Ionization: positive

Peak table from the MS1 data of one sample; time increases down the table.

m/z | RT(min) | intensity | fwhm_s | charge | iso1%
195.920 | 0.06 | 9.1e0 | 4 | - | -
117.939 | 0.09 | 2.1e1 | 5 | - | -
186.963 | 0.11 | 3.2e1 | 6 | - | -
142.967 | 0.12 | 1.3e1 | 5 | - | -
158.011 | 0.16 | 1.5e1 | 6 | - | -
128.955 | 0.17 | 4.6e1 | 20 | - | -
145.935 | 0.17 | 3.0e1 | 7 | - | -
107.949 | 0.20 | 1.0e1 | 4 | - | -
117.939 | 0.21 | 2.4e1 | 5 | - | -
143.964 | 0.23 | 3.0e1 | 28 | - | -
107.954 | 0.24 | 1.2e1 | 8 | - | -
186.960 | 0.25 | 2.7e1 | 5 | - | -
303.887 | 0.25 | 1.3e1 | 7 | - | -
118.948 | 0.27 | 1.2e1 | 9 | - | -
182.973 | 0.30 | 1.1e1 | 5 | - | -
139.028 | 0.31 | 1.0e1 | 4 | - | -
241.887 | 0.34 | 1.6e1 | 6 | - | -
262.873 | 0.36 | 1.0e1 | 4 | - | -
241.893 | 0.39 | 1.6e1 | 6 | - | -
117.937 | 0.40 | 2.7e1 | 4 | - | -
135.950 | 0.41 | 2.2e1 | 15 | - | -
141.000 | 0.41 | 1.0e1 | 2 | - | -
158.007 | 0.42 | 1.5e1 | 9 | - | -
142.966 | 0.42 | 1.4e1 | 6 | - | -
118.950 | 0.42 | 1.2e1 | 9 | - | -
139.968 | 0.44 | 1.4e1 | 10 | - | -
145.931 | 0.45 | 2.2e1 | 4 | - | -
154.969 | 0.45 | 9.4e0 | 5 | - | -
145.934 | 0.49 | 2.9e1 | 6 | - | -
107.953 | 0.49 | 1.4e1 | 5 | - | -
184.983 | 0.49 | 1.1e1 | 5 | - | -
130.969 | 0.51 | 4.5e1 | 7 | - | -
142.962 | 0.51 | 1.1e1 | 9 | - | -
182.963 | 0.52 | 9.4e0 | 6 | - | -
128.954 | 0.57 | 3.9e1 | 8 | - | -
142.966 | 0.57 | 1.5e1 | 9 | - | -
241.896 | 0.57 | 1.8e1 | 6 | - | -
102.015 | 0.58 | 1.0e1 | 6 | - | -
128.958 | 0.62 | 3.9e1 | 5 | - | -
186.965 | 0.63 | 2.5e1 | 2 | - | -
139.970 | 0.63 | 1.4e1 | 4 | - | -
139.966 | 0.63 | 1.5e1 | 5 | - | -
130.969 | 0.65 | 4.7e1 | 3 | - | -
143.968 | 0.65 | 2.8e1 | 6 | - | -
156.972 | 0.65 | 1.0e1 | 5 | - | -
163.945 | 0.65 | 9.6e0 | 10 | - | -
146.166 | 0.68 | 1.9e1 | 5 | - | -
123.045 | 0.69 | 3.7e1 | 4 | - | -
296.948 | 0.70 | 4.2e1 | 4 | - | -
272.951 | 0.70 | 2.8e1 | 4 | - | -
484.864 | 0.70 | 2.6e1 | 3 | - | -
756.844 | 0.70 | 2.3e1 | 3 | - | -
483.858 | 0.70 | 2.2e1 | 3 | - | -
370.879 | 0.70 | 1.8e1 | 4 | - | -
215.922 | 0.71 | 4.0e1 | 4 | - | -
412.923 | 0.71 | 4.0e1 | 4 | - | -
702.797 | 0.71 | 3.7e1 | 3 | 1 | 73
105.007 | 0.71 | 3.5e1 | 4 | - | -
525.913 | 0.71 | 3.5e1 | 4 | - | -
265.940 | 0.71 | 3.1e1 | 4 | - | -
257.944 | 0.71 | 2.7e1 | 3 | - | -
496.912 | 0.71 | 2.6e1 | 3 | - | -
302.903 | 0.71 | 2.0e1 | 2 | - | -
869.835 | 0.71 | 1.9e1 | 3 | - | -
754.867 | 0.71 | 1.8e1 | 3 | - | -
110.268 | 0.71 | 1.3e1 | 2 | - | -
102.025 | 0.71 | 1.0e1 | 4 | - | -
256.948 | 0.72 | 4.5e1 | 3 | - | -
232.930 | 0.72 | 3.3e1 | 3 | - | -
222.915 | 0.72 | 2.9e1 | 4 | - | -
116.987 | 0.72 | 2.7e1 | 4 | - | -
301.899 | 0.72 | 2.6e1 | 4 | - | -
152.042 | 0.72 | 2.6e1 | 4 | - | -
156.015 | 0.72 | 2.3e1 | 4 | - | -
198.949 | 0.72 | 1.6e1 | 3 | - | -
685.823 | 0.72 | 9.6e0 | 3 | - | -
100.027 | 0.73 | 4.7e1 | 4 | - | -
445.826 | 0.73 | 4.1e1 | 3 | - | -
133.002 | 0.73 | 2.9e1 | 5 | - | -
101.029 | 0.74 | 1.0e1 | 4 | - | -
262.880 | 0.74 | 9.9e0 | 4 | - | -
512.790 | 0.77 | 5.2e1 | 3 | - | -
764.674 | 0.78 | 5.2e1 | 2 | - | -
865.587 | 0.79 | 2.7e1 | 3 | - | -
1328.393 | 0.80 | 4.4e1 | 4 | - | -
1004.517 | 0.80 | 4.1e1 | 3 | - | -
756.583 | 0.82 | 5.0e1 | 3 | - | -
336.953 | 0.84 | 2.9e1 | 5 | - | -
285.021 | 0.86 | 2.5e1 | 3 | - | -
177.068 | 0.87 | 5.2e1 | 3 | - | -
118.090 | 0.87 | 4.6e1 | 3 | - | -
127.044 | 0.87 | 3.4e1 | 4 | - | -
130.973 | 0.88 | 1.3e1 | 4 | - | -
111.045 | 0.91 | 4.5e1 | 3 | - | -
558.091 | 0.93 | 5.3e1 | 4 | - | -
271.088 | 0.93 | 3.8e1 | 2 | - | -
204.094 | 0.93 | 3.0e1 | 3 | - | -
448.174 | 0.93 | 2.6e1 | 3 | - | -
265.020 | 0.93 | 2.4e1 | 3 | - | -
134.048 | 0.94 | 4.1e1 | 6 | - | -
322.093 | 0.94 | 3.8e1 | 4 | - | -
112.054 | 0.94 | 3.5e1 | 2 | - | -
542.144 | 0.94 | 3.3e1 | 3 | - | -
577.105 | 0.94 | 2.8e1 | 3 | - | -
225.021 | 0.94 | 2.6e1 | 3 | - | -
504.211 | 0.94 | 2.5e1 | 3 | - | -
304.154 | 0.94 | 1.9e1 | 3 | - | -
644.197 | 0.94 | 1.9e1 | 3 | - | -
776.125 | 0.95 | 3.4e1 | 4 | - | -
370.082 | 0.95 | 2.8e1 | 6 | - | -
184.077 | 0.95 | 2.6e1 | 3 | - | -
264.030 | 0.95 | 2.3e1 | 5 | - | -
613.164 | 0.96 | 2.8e1 | 4 | - | -
495.025 | 0.96 | 4.4e1 | 3 | - | -
219.029 | 0.97 | 1.8e1 | 5 | - | -
531.072 | 0.98 | 2.8e1 | 5 | - | -
362.998 | 0.98 | 2.3e1 | 3 | - | -
157.017 | 0.98 | 1.9e1 | 5 | - | -
912.044 | 0.98 | 1.3e1 | 4 | - | -
277.036 | 0.99 | 4.7e1 | 7 | - | -
105.111 | 0.99 | 1.1e1 | 4 | - | -
335.995 | 1.00 | 1.2e1 | 6 | - | -
496.029 | 1.00 | 1.2e1 | 2 | - | -
397.043 | 1.01 | 1.8e1 | 4 | - | -
306.011 | 1.01 | 1.6e1 | 5 | - | -
463.070 | 1.02 | 1.3e1 | 5 | - | -
776.113 | 1.02 | 9.1e0 | 4 | - | -
275.999 | 1.03 | 3.9e1 | 7 | - | -
591.995 | 1.03 | 1.3e1 | 5 | - | -
138.060 | 1.04 | 1.9e1 | 7 | - | -
739.161 | 1.04 | 1.2e1 | 3 | - | -
258.115 | 1.05 | 1.1e1 | 3 | - | -
134.052 | 1.06 | 1.7e1 | 5 | - | -
396.041 | 1.07 | 5.1e1 | 3 | - | -
113.967 | 1.07 | 3.1e1 | 5 | - | -
141.964 | 1.07 | 2.7e1 | 4 | - | -
324.020 | 1.07 | 1.2e1 | 4 | - | -
169.017 | 1.08 | 2.6e1 | 7 | - | -
115.041 | 1.08 | 1.0e1 | 4 | - | -
185.014 | 1.10 | 1.0e1 | 3 | - | -
242.998 | 1.11 | 5.3e1 | 6 | - | -
205.955 | 1.11 | 2.3e1 | 4 | - | -
113.029 | 1.11 | 1.0e1 | 4 | - | -
128.954 | 1.12 | 2.1e1 | 6 | - | -
382.087 | 1.12 | 2.3e1 | 3 | - | -
177.964 | 1.12 | 1.3e1 | 5 | - | -
143.037 | 1.13 | 1.1e1 | 6 | - | -
361.996 | 1.14 | 2.1e1 | 6 | - | -
322.973 | 1.14 | 1.3e1 | 7 | - | -
113.025 | 1.14 | 1.0e1 | 3 | - | -
229.979 | 1.15 | 1.7e1 | 7 | - | -
159.948 | 1.16 | 1.1e1 | 2 | - | -
113.025 | 1.16 | 1.0e1 | 3 | - | -
130.053 | 1.18 | 2.2e1 | 5 | - | -
130.970 | 1.18 | 2.0e1 | 10 | - | -
259.966 | 1.18 | 1.2e1 | 3 | - | -
325.054 | 1.22 | 2.9e1 | 5 | - | -
147.078 | 1.23 | 1.2e1 | 4 | - | -
158.965 | 1.25 | 3.9e1 | 14 | - | -
143.964 | 1.28 | 1.5e1 | 5 | - | -
260.974 | 1.28 | 1.0e1 | 7 | - | -
277.108 | 1.29 | 3.0e1 | 3 | - | -
396.031 | 1.30 | 1.1e1 | 6 | - | -
189.039 | 1.30 | 9.5e0 | 8 | - | -
152.060 | 1.31 | 4.5e1 | 3 | - | -
146.098 | 1.32 | 4.6e1 | 2 | - | -
112.052 | 1.32 | 2.4e1 | 2 | - | -
141.964 | 1.35 | 5.0e1 | 26 | - | -
117.936 | 1.35 | 1.1e1 | 8 | - | -
130.975 | 1.36 | 1.9e1 | 6 | - | -
145.019 | 1.38 | 1.6e1 | 5 | - | -
269.976 | 1.39 | 4.2e1 | 6 | - | -
285.965 | 1.39 | 1.6e1 | 5 | - | -
104.054 | 1.40 | 2.3e1 | 6 | - | -
134.046 | 1.40 | 1.1e1 | 3 | - | -
273.948 | 1.41 | 2.5e1 | 5 | - | -
314.990 | 1.41 | 1.4e1 | 5 | - | -
419.968 | 1.43 | 4.7e1 | 6 | - | -
104.057 | 1.43 | 2.5e1 | 5 | - | -
373.965 | 1.43 | 9.1e0 | 3 | - | -
115.038 | 1.44 | 9.9e0 | 3 | - | -
175.031 | 1.45 | 2.7e1 | 6 | - | -
465.981 | 1.45 | 1.8e1 | 4 | - | -
405.989 | 1.47 | 3.1e1 | 6 | - | -
143.038 | 1.48 | 2.5e1 | 8 | - | -
125.025 | 1.48 | 2.3e1 | 5 | - | -
222.062 | 1.50 | 2.9e1 | 5 | - | -
227.023 | 1.50 | 2.6e1 | 8 | - | -
394.994 | 1.51 | 4.1e1 | 6 | - | -
113.026 | 1.51 | 3.3e1 | 9 | - | -
147.029 | 1.51 | 2.5e1 | 4 | - | -
391.982 | 1.51 | 2.2e1 | 3 | - | -
141.023 | 1.51 | 2.0e1 | 8 | - | -
175.027 | 1.51 | 3.7e1 | 5 | - | -
322.009 | 1.51 | 1.1e1 | 4 | - | -
148.062 | 1.51 | 1.1e1 | 7 | - | -
442.975 | 1.52 | 2.8e1 | 5 | - | -
435.974 | 1.52 | 1.5e1 | 6 | - | -
189.127 | 1.52 | 1.1e1 | 3 | - | -
445.981 | 1.52 | 9.6e0 | 4 | - | -
